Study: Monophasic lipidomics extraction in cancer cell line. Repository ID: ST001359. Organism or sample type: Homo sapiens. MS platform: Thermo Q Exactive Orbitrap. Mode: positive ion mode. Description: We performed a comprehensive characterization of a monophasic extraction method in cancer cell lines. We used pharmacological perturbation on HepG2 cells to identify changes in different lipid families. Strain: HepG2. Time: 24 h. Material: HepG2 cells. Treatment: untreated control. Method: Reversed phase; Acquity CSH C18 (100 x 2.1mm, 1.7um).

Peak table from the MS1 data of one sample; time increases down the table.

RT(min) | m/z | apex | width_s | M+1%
0.76 | 405.9862 | 6.2e5 | 4 | -
0.76 | 246.1822 | 5.5e5 | 11 | -
0.76 | 342.8619 | 5.4e5 | 3 | -
0.76 | 410.8495 | 5.3e5 | 3 | -
0.76 | 244.0120 | 5.0e5 | 4 | -
0.76 | 332.8538 | 5.0e5 | 4 | -
0.76 | 264.8663 | 4.3e5 | 4 | -
0.76 | 384.0043 | 3.6e5 | 5 | -
0.76 | 343.1742 | 3.6e5 | 4 | -
0.76 | 301.1631 | 2.7e5 | 4 | -
0.76 | 299.1476 | 2.7e5 | 4 | -
0.76 | 290.0177 | 2.4e5 | 3 | -
0.78 | 273.1684 | 1.8e6 | 5 | -
0.78 | 664.1198 | 9.4e5 | 11 | 23
0.78 | 289.1424 | 8.8e5 | 6 | -
0.78 | 317.1366 | 4.5e5 | 5 | -
0.78 | 380.0289 | 2.9e5 | 7 | -
0.78 | 315.1792 | 2.6e5 | 6 | -
0.79 | 369.1326 | 3.2e5 | 7 | -
0.79 | 331.1532 | 2.8e5 | 8 | -
0.80 | 483.2015 | 1.1e6 | 8 | 25
0.80 | 284.1384 | 3.2e5 | 7 | -
0.80 | 839.2929 | 2.8e5 | 4 | 40
0.82 | 467.2065 | 5.3e6 | 7 | 25
0.82 | 425.1381 | 2.9e5 | 8 | 26
0.82 | 266.1529 | 2.9e5 | 8 | -
0.82 | 301.1998 | 2.8e5 | 7 | -
0.82 | 484.2788 | 2.7e5 | 13 | -
0.82 | 449.1959 | 2.5e5 | 7 | 25
0.83 | 451.2116 | 3.1e6 | 6 | 25
0.83 | 375.2158 | 8.4e5 | 19 | 19
0.83 | 453.1909 | 8.1e5 | 7 | 25
0.84 | 465.1910 | 5.3e5 | 8 | 25
0.84 | 319.1143 | 2.8e5 | 24 | 19
0.87 | 317.1162 | 3.7e6 | 22 | 18
0.87 | 479.1702 | 5.0e5 | 4 | 23
0.87 | 359.2417 | 3.9e5 | 10 | 19
0.87 | 507.2380 | 3.2e5 | 4 | 29
0.87 | 429.2417 | 2.9e5 | 18 | 35
0.90 | 333.1112 | 3.2e5 | 8 | 18
0.90 | 451.1762 | 2.4e5 | 6 | 28
0.90 | 342.2653 | 2.5e5 | 9 | 23
0.91 | 548.2758 | 3.1e5 | 5 | 28
0.95 | 353.0797 | 4.8e6 | 8 | 20
0.95 | 414.2865 | 1.3e6 | 9 | 24
0.95 | 341.1970 | 3.6e5 | 9 | 20
0.95 | 397.2599 | 3.2e5 | 9 | 23
0.96 | 267.1236 | 8.2e5 | 9 | 16
0.97 | 550.7491 | 2.6e5 | 27 | -
0.98 | 344.2806 | 8.9e5 | 8 | 22
0.98 | 419.2418 | 7.0e5 | 9 | 25
0.98 | 323.1863 | 3.3e5 | 9 | 21
0.99 | 337.1057 | 1.9e6 | 8 | 20
0.99 | 332.1502 | 9.0e5 | 8 | 22
0.99 | 315.1237 | 6.6e5 | 8 | -
1.01 | 470.3705 | 3.7e5 | 10 | -
1.02 | 288.2905 | 1.0e6 | 9 | 19
1.05 | 271.0754 | 3.0e5 | 39 | -
1.07 | 367.2391 | 4.6e5 | 8 | 25
1.08 | 370.2963 | 1.7e6 | 8 | 24
1.08 | 304.2866 | 3.0e5 | 9 | -
1.08 | 358.2962 | 2.7e5 | 8 | 23
1.10 | 528.4125 | 3.1e5 | 10 | 31
1.11 | 259.0259 | 2.7e5 | 9 | 13
1.12 | 399.1457 | 2.4e6 | 21 | 17
1.12 | 534.7745 | 4.8e5 | 34 | -
1.12 | 294.8555 | 4.0e5 | 47 | -
1.12 | 654.7335 | 3.7e5 | 31 | -
1.12 | 298.0977 | 3.0e5 | 25 | 12
1.12 | 430.7894 | 2.7e5 | 34 | -
1.12 | 774.6925 | 2.6e5 | 27 | -
1.13 | 670.7079 | 2.5e5 | 25 | -
1.14 | 253.2409 | 3.2e5 | 221 | -
1.15 | 304.3006 | 2.4e6 | 9 | 23
1.15 | 414.8148 | 7.6e5 | 47 | -
1.15 | 648.7185 | 2.4e5 | 71 | -
1.16 | 518.8001 | 5.0e5 | 54 | -
1.16 | 254.2487 | 4.1e5 | 8 | 18
1.16 | 272.2592 | 3.3e5 | 8 | 20
1.18 | 466.3540 | 9.2e5 | 10 | 31
1.19 | 267.2566 | 2.6e5 | 205 | -
1.21 | 381.1108 | 6.9e5 | 8 | -
1.22 | 365.1368 | 7.9e5 | 9 | 23
1.22 | 360.1814 | 4.0e5 | 9 | -
1.22 | 430.2597 | 2.8e5 | 9 | -
1.23 | 343.1548 | 4.4e5 | 8 | 22
1.24 | 398.8405 | 1.2e6 | 92 | -
1.24 | 638.7591 | 3.4e5 | 48 | -
1.26 | 278.8815 | 7.5e5 | 94 | -
1.26 | 632.7482 | 4.6e5 | 68 | -
1.27 | 280.2638 | 4.3e5 | 9 | -
1.27 | 274.2746 | 4.2e5 | 180 | 19
1.27 | 298.2747 | 3.4e5 | 9 | 20
1.28 | 334.2956 | 2.4e5 | 9 | -
1.28 | 369.3482 | 2.4e5 | 9 | 24
1.29 | 468.3095 | 1.3e6 | 8 | 26
1.30 | 372.3115 | 3.4e6 | 9 | 22
1.30 | 796.5433 | 7.2e5 | 10 | 44
1.30 | 616.7763 | 4.9e5 | 111 | -
1.30 | 840.5695 | 4.0e5 | 10 | 48
1.33 | 752.5169 | 1.0e6 | 10 | 40
1.33 | 267.1724 | 2.6e5 | 8 | 16
1.33 | 708.4905 | 1.3e6 | 10 | 41
1.34 | 301.1414 | 2.0e6 | 338 | 17
1.34 | 664.4643 | 1.7e6 | 10 | 39
1.34 | 285.0947 | 4.8e5 | 10 | 18
1.35 | 360.3114 | 2.4e5 | 10 | 23
1.36 | 496.8176 | 3.0e5 | 63 | -
1.36 | 268.2642 | 2.9e5 | 8 | 19
1.37 | 752.7043 | 2.7e5 | 94 | -
1.38 | 494.3251 | 4.1e6 | 11 | 27
1.38 | 620.4380 | 2.0e6 | 10 | 36
1.38 | 597.3412 | 3.3e5 | 9 | 37
1.38 | 286.2743 | 2.4e5 | 9 | 18
1.38 | 641.3674 | 3.0e5 | 9 | -
1.38 | 685.3934 | 2.6e5 | 10 | -
1.39 | 568.3410 | 5.3e5 | 8 | 33
1.40 | 399.2511 | 2.6e5 | 9 | 19
1.41 | 532.3855 | 2.1e6 | 9 | 31
1.41 | 576.4118 | 2.1e6 | 9 | 35
1.41 | 398.3271 | 1.8e6 | 9 | 25
1.41 | 553.3149 | 3.0e5 | 8 | 33
1.43 | 526.2940 | 3.8e5 | 10 | 31
1.43 | 452.3136 | 2.5e5 | 9 | 28
1.45 | 452.2781 | 5.7e5 | 9 | 25
1.45 | 509.2886 | 2.5e5 | 9 | -
1.46 | 488.3593 | 1.6e6 | 9 | 29
1.46 | 417.3370 | 4.0e5 | 10 | 29
1.46 | 544.3410 | 3.9e5 | 11 | 33
1.47 | 258.2795 | 2.6e5 | 8 | 17
1.48 | 427.0685 | 1.7e6 | 9 | 33
1.48 | 444.3328 | 1.1e6 | 9 | 27
1.48 | 400.3064 | 4.3e5 | 9 | 26
1.49 | 371.1019 | 5.2e5 | 9 | 28
1.50 | 406.1391 | 5.5e5 | 9 | 29
1.50 | 299.0623 | 3.0e5 | 9 | -
1.51 | 389.1125 | 1.6e6 | 9 | 33
1.51 | 411.0945 | 1.1e6 | 9 | 31
1.51 | 502.2939 | 4.5e5 | 10 | 30
1.51 | 297.0830 | 4.4e5 | 9 | 21
1.51 | 341.1092 | 3.9e5 | 9 | 22
1.52 | 322.0782 | 3.7e5 | 9 | 21
1.53 | 497.2941 | 3.0e5 | 8 | -
1.54 | 253.1050 | 5.1e5 | 8 | 18
1.55 | 520.3409 | 1.0e6 | 14 | 29
1.55 | 318.3008 | 9.8e5 | 8 | 20
1.55 | 482.3252 | 4.2e5 | 8 | 29
1.56 | 570.3567 | 3.3e5 | 9 | 33
1.59 | 332.3316 | 1.2e6 | 9 | 25
1.61 | 339.2898 | 2.8e5 | 9 | 23
1.61 | 311.1796 | 2.9e5 | 18 | 29
1.63 | 300.2902 | 5.3e6 | 8 | 20
1.66 | 508.3409 | 3.8e5 | 10 | 29
1.66 | 528.7546 | 2.7e5 | 100 | -
1.66 | 730.7188 | 2.5e5 | 304 | -
1.67 | 466.3300 | 9.2e5 | 9 | 27
1.70 | 491.3618 | 3.6e5 | 8 | 35
1.78 | 546.3563 | 6.2e5 | 15 | 36
1.83 | 302.3056 | 2.6e6 | 9 | 21
1.83 | 284.2949 | 3.6e5 | 10 | 20
1.86 | 408.3237 | 2.8e5 | 9 | 29
1.88 | 400.3424 | 5.3e6 | 8 | 25
1.88 | 518.3220 | 8.2e5 | 8 | 27
1.88 | 504.3089 | 3.1e5 | 14 | -
1.89 | 300.2899 | 6.1e5 | 8 | 21
1.89 | 534.2961 | 3.7e5 | 8 | 31
1.90 | 329.0056 | 3.9e5 | 327 | -
1.95 | 702.5369 | 2.4e5 | 19 | -
1.96 | 433.3317 | 6.5e5 | 9 | -
1.98 | 454.2934 | 4.7e6 | 8 | 25
1.98 | 658.5108 | 3.5e5 | 21 | 37
1.99 | 476.2755 | 3.8e5 | 8 | 24
2.00 | 415.3211 | 3.6e5 | 8 | 32
2.01 | 426.3583 | 3.7e6 | 8 | 28
2.01 | 434.3395 | 1.1e6 | 10 | 24
2.01 | 402.3584 | 2.5e5 | 9 | -
2.02 | 544.3380 | 3.3e5 | 8 | 33
2.03 | 614.4844 | 4.2e5 | 23 | 38
2.05 | 570.4583 | 5.0e5 | 47 | 33
2.08 | 372.3476 | 2.6e5 | 9 | -
2.09 | 526.4321 | 5.5e5 | 196 | -
2.10 | 485.2903 | 1.8e6 | 9 | 34
2.10 | 523.2465 | 3.5e5 | 9 | -
2.11 | 502.3171 | 2.2e6 | 9 | 33
2.11 | 530.3483 | 4.4e5 | 9 | 37
2.11 | 512.4162 | 3.3e5 | 17 | 27
2.11 | 556.4423 | 2.8e5 | 15 | 31
2.12 | 572.3955 | 1.7e6 | 9 | 38
2.12 | 482.4059 | 5.5e5 | 227 | -
2.12 | 586.4112 | 5.0e5 | 9 | 40
2.12 | 598.3496 | 3.1e5 | 9 | 39
2.13 | 529.3278 | 3.4e5 | 9 | -
2.13 | 502.2916 | 6.2e5 | 8 | 26
2.14 | 438.3796 | 5.2e5 | 225 | 27
2.14 | 414.3583 | 2.4e5 | 15 | 26
2.15 | 480.3446 | 1.4e6 | 8 | 28
2.15 | 510.3562 | 8.4e5 | 8 | 28
2.15 | 583.3250 | 4.0e5 | 8 | 31
2.18 | 468.3903 | 3.4e5 | 15 | -
2.18 | 394.3534 | 2.9e5 | 31 | 24
2.18 | 601.3357 | 3.4e5 | 8 | 33
2.18 | 579.3900 | 2.4e5 | 8 | 36
2.19 | 355.0703 | 1.3e6 | 10 | -
2.19 | 373.0980 | 7.4e5 | 10 | 21
2.19 | 494.1733 | 5.2e5 | 9 | 44
2.19 | 508.1889 | 4.9e5 | 9 | -
2.19 | 300.0610 | 2.5e5 | 10 | -
2.19 | 1048.8266 | 2.4e5 | 84 | 92
2.20 | 445.1207 | 2.9e6 | 10 | 39
2.20 | 501.0871 | 2.4e6 | 9 | -
2.20 | 341.1090 | 1.8e6 | 10 | 21
2.20 | 322.0780 | 1.7e6 | 10 | -
2.20 | 281.0512 | 8.3e5 | 9 | -
2.20 | 503.0845 | 7.9e5 | 9 | -
2.20 | 248.0592 | 7.3e5 | 9 | -
2.20 | 323.0774 | 3.5e5 | 9 | -
2.20 | 267.0903 | 2.8e5 | 9 | -
2.20 | 507.1686 | 2.4e5 | 10 | -
2.21 | 463.1314 | 6.0e6 | 10 | 43
2.21 | 424.3638 | 3.4e5 | 320 | -
2.21 | 415.1281 | 3.1e5 | 10 | 33
2.21 | 1049.0775 | 2.5e5 | 77 | -
2.22 | 297.0828 | 2.1e6 | 10 | 19
2.22 | 251.1856 | 2.8e5 | 319 | -
2.23 | 371.1017 | 4.3e6 | 10 | 31
2.23 | 485.1130 | 2.5e6 | 10 | 40
2.23 | 299.0621 | 1.3e6 | 10 | -
2.23 | 502.0877 | 9.4e5 | 9 | -
2.23 | 356.0699 | 3.6e5 | 9 | -
2.23 | 429.0893 | 3.0e5 | 10 | 37
2.23 | 324.0745 | 2.4e5 | 9 | -
2.23 | 357.0666 | 2.4e5 | 10 | 20
2.23 | 504.0848 | 2.4e5 | 9 | -
2.25 | 526.3148 | 6.1e5 | 9 | 28
2.25 | 336.3264 | 2.8e5 | 10 | -
2.27 | 512.7810 | 4.8e5 | 207 | -
2.27 | 490.8000 | 4.3e5 | 242 | -
2.27 | 548.3721 | 3.4e5 | 12 | 34
2.29 | 506.3616 | 2.4e5 | 15 | 32
2.31 | 529.3580 | 4.7e5 | 9 | 33
2.32 | 352.3215 | 6.1e5 | 10 | 24
2.32 | 610.7592 | 3.3e5 | 264 | -
2.38 | 493.3775 | 4.0e5 | 8 | 28
2.57 | 747.4889 | 3.3e5 | 9 | 29
2.58 | 411.8670 | 3.1e5 | 175 | -
2.59 | 524.3724 | 6.6e5 | 8 | 29
2.60 | 746.4856 | 7.0e5 | 9 | -
2.60 | 392.8220 | 3.5e5 | 184 | -
2.66 | 332.9338 | 4.3e5 | 172 | -
2.74 | 482.3251 | 4.1e5 | 8 | 29
2.76 | 436.3557 | 8.6e5 | 8 | 25
2.77 | 674.4639 | 1.7e6 | 8 | 44
2.78 | 428.3741 | 2.3e6 | 8 | 28
2.79 | 695.3931 | 3.6e5 | 8 | -
2.79 | 408.2937 | 7.9e5 | 8 | 27
2.84 | 327.0086 | 4.1e5 | 272 | -
2.84 | 326.3058 | 3.1e5 | 8 | -
2.91 | 454.3896 | 2.5e5 | 7 | 32
2.93 | 383.3314 | 5.0e5 | 8 | -
2.93 | 269.2268 | 2.8e5 | 7 | 25
2.94 | 550.3878 | 1.3e6 | 7 | 31
2.95 | 504.3068 | 7.6e5 | 7 | 23
3.02 | 411.2901 | 5.9e5 | 7 | 31
3.02 | 400.3791 | 4.5e5 | 7 | 26
3.05 | 354.3371 | 2.8e5 | 9 | 27
3.08 | 508.3412 | 3.8e5 | 7 | 30
3.12 | 540.4476 | 2.5e5 | 176 | 35
3.17 | 508.3770 | 1.5e6 | 7 | 30
3.18 | 585.2710 | 4.1e5 | 7 | 42
3.20 | 496.4215 | 3.0e5 | 165 | -
3.23 | 581.1867 | 1.2e6 | 7 | -
3.23 | 416.1280 | 4.8e5 | 7 | -
3.23 | 281.0500 | 2.4e5 | 7 | -
3.24 | 355.0700 | 4.0e6 | 7 | 27
3.24 | 519.1394 | 1.8e6 | 7 | 49
3.24 | 568.1914 | 9.0e5 | 7 | 47
3.24 | 341.1087 | 3.5e5 | 7 | 21
3.25 | 537.1503 | 3.6e6 | 7 | 46
3.25 | 445.1204 | 8.0e5 | 7 | 39
3.25 | 248.0589 | 4.2e5 | 7 | -
3.25 | 297.0825 | 3.7e5 | 7 | 20
3.25 | 452.3954 | 2.9e5 | 137 | 30
3.26 | 559.1310 | 2.7e6 | 7 | 46
3.26 | 582.1871 | 5.8e5 | 7 | -
3.26 | 583.1848 | 3.9e5 | 7 | 32
3.26 | 708.7348 | 2.7e5 | 291 | -
3.26 | 322.0778 | 2.7e5 | 7 | -
3.26 | 686.7505 | 2.6e5 | 278 | -
3.26 | 575.1050 | 2.5e6 | 7 | 48
3.26 | 415.1276 | 1.3e6 | 7 | -
3.26 | 582.2074 | 9.3e5 | 7 | 50
3.27 | 588.7777 | 2.8e5 | 238 | -
3.28 | 275.9350 | 2.6e5 | 284 | -
3.28 | 806.7091 | 2.6e5 | 266 | -
3.32 | 372.3474 | 4.6e5 | 6 | 25
3.41 | 473.4322 | 5.4e5 | 7 | 31
3.41 | 430.3648 | 2.4e5 | 6 | 23
3.56 | 372.3478 | 2.9e5 | 7 | 27
3.56 | 316.9615 | 2.7e5 | 283 | -
3.61 | 415.3214 | 4.0e6 | 6 | 31
3.61 | 397.3108 | 6.1e5 | 7 | 32
3.62 | 445.1209 | 2.5e5 | 6 | 35
3.67 | 244.1912 | 3.5e5 | 7 | -
3.67 | 430.3649 | 2.4e5 | 6 | 27
3.67 | 473.4323 | 5.9e5 | 6 | 31
3.67 | 487.4480 | 2.5e5 | 6 | 31
3.87 | 474.3142 | 8.7e5 | 5 | 30
3.87 | 575.4348 | 7.1e5 | 6 | 39
3.88 | 561.4191 | 1.1e6 | 6 | 35
3.95 | 399.3264 | 2.6e6 | 7 | 30
3.98 | 552.4039 | 2.9e5 | 6 | 36
4.05 | 367.3365 | 2.7e6 | 7 | 30
4.05 | 369.3522 | 2.1e6 | 6 | 30
4.05 | 655.5455 | 1.6e6 | 6 | 45
4.05 | 669.5612 | 9.5e5 | 6 | 48
4.05 | 641.5299 | 9.3e5 | 6 | 41
4.05 | 631.2431 | 3.3e5 | 6 | 29
4.05 | 511.2841 | 3.3e5 | 6 | 32
4.05 | 683.5768 | 3.0e5 | 6 | 44
4.11 | 575.4796 | 5.7e5 | 7 | 38
4.25 | 310.3108 | 5.6e5 | 5 | 20
4.25 | 584.4435 | 2.5e5 | 10 | 42
4.32 | 1002.6598 | 2.6e5 | 201 | -
4.36 | 371.1012 | 4.9e6 | 5 | 28
4.36 | 373.9120 | 1.0e6 | 282 | -
4.36 | 629.1413 | 6.3e5 | 5 | 59
4.36 | 429.0884 | 4.0e5 | 5 | 42
4.37 | 655.2047 | 3.0e6 | 5 | 42
4.37 | 649.1228 | 2.8e6 | 5 | 54
4.37 | 633.1490 | 2.3e6 | 5 | 59
4.37 | 445.1200 | 2.2e6 | 5 | 38
4.37 | 355.0700 | 2.0e6 | 5 | 26
4.37 | 611.1687 | 1.7e6 | 5 | 63
4.37 | 593.1583 | 1.2e6 | 5 | 49
4.37 | 656.2258 | 9.5e5 | 5 | 66
4.37 | 415.1275 | 7.6e5 | 5 | 29
4.37 | 670.2423 | 3.2e5 | 5 | 57
4.37 | 248.0587 | 2.5e5 | 4 | -
4.37 | 642.2096 | 1.0e6 | 5 | -
4.37 | 643.2106 | 6.9e5 | 5 | 64
4.37 | 536.4076 | 6.5e5 | 5 | 33
4.37 | 554.1766 | 3.9e5 | 6 | 45
4.37 | 332.8850 | 3.9e5 | 254 | -
4.37 | 1024.6431 | 2.8e5 | 228 | -
4.37 | 297.9169 | 2.5e5 | 261 | -
4.41 | 828.6942 | 2.5e5 | 300 | -
4.44 | 878.5787 | 6.2e5 | 5 | 56
4.47 | 452.8445 | 1.3e6 | 263 | -
4.48 | 430.8625 | 7.7e5 | 252 | -
4.49 | 336.3265 | 3.5e5 | 5 | 24
4.52 | 385.3470 | 7.9e5 | 6 | 30
4.52 | 538.4244 | 2.9e5 | 5 | 37
4.53 | 383.3313 | 3.0e5 | 8 | 31
4.59 | 401.3416 | 3.9e5 | 5 | 29
4.62 | 494.3608 | 6.9e5 | 6 | 29
4.63 | 812.7226 | 4.1e5 | 227 | -
4.63 | 784.7233 | 2.4e5 | 226 | -
4.64 | 691.4182 | 8.5e5 | 5 | 43
4.64 | 714.7459 | 3.9e5 | 200 | -
4.64 | 932.6824 | 2.8e5 | 196 | -
4.65 | 429.2402 | 4.7e6 | 4 | 27
4.65 | 436.3420 | 3.6e6 | 5 | 27
4.65 | 450.3579 | 2.3e6 | 5 | 31
4.65 | 435.3217 | 2.3e6 | 5 | 27
4.65 | 464.3737 | 1.4e6 | 5 | 31
4.65 | 422.3264 | 1.2e6 | 5 | 32
4.65 | 454.2928 | 1.1e6 | 4 | 31
4.65 | 474.8262 | 1.1e6 | 245 | -
4.65 | 504.3430 | 7.5e5 | 5 | 33
4.65 | 594.7856 | 6.5e5 | 238 | -
4.65 | 798.5881 | 6.2e5 | 4 | 66
4.65 | 926.6681 | 2.8e5 | 259 | -
4.65 | 904.6838 | 2.8e5 | 230 | -
4.65 | 355.2891 | 2.6e5 | 342 | -
4.66 | 395.8939 | 5.5e5 | 277 | -
4.66 | 819.5173 | 3.9e5 | 4 | 54
4.68 | 910.6994 | 3.4e5 | 194 | -
4.68 | 888.7171 | 2.5e5 | 189 | -
4.68 | 391.3059 | 2.4e5 | 6 | -
4.69 | 354.2854 | 1.4e6 | 382 | -
4.69 | 670.7809 | 7.1e5 | 230 | -
4.69 | 572.8038 | 8.3e5 | 258 | -
4.74 | 1038.6528 | 3.9e5 | 7 | 60
4.78 | 568.1927 | 1.0e6 | 4 | 49
4.78 | 642.2115 | 3.2e5 | 4 | 54
4.81 | 448.3918 | 3.8e6 | 5 | 33
4.81 | 430.3808 | 3.2e6 | 5 | 33
4.81 | 584.4433 | 1.0e6 | 8 | 38
4.81 | 490.4263 | 3.5e5 | 5 | 31
4.81 | 535.4968 | 2.4e5 | 5 | 37
4.83 | 429.3735 | 5.9e5 | 6 | -
4.86 | 1022.6596 | 3.0e5 | 7 | 65
4.87 | 550.8221 | 3.8e5 | 230 | -
4.90 | 478.1790 | 1.4e6 | 5 | 42
4.90 | 371.1019 | 7.5e5 | 5 | 29
4.93 | 538.1459 | 4.9e5 | 4 | 44
4.94 | 368.4257 | 3.9e5 | 5 | 28
4.95 | 966.6323 | 4.9e5 | 4 | 57
5.05 | 560.4238 | 3.0e5 | 6 | 36
5.06 | 538.1458 | 1.8e6 | 4 | 47
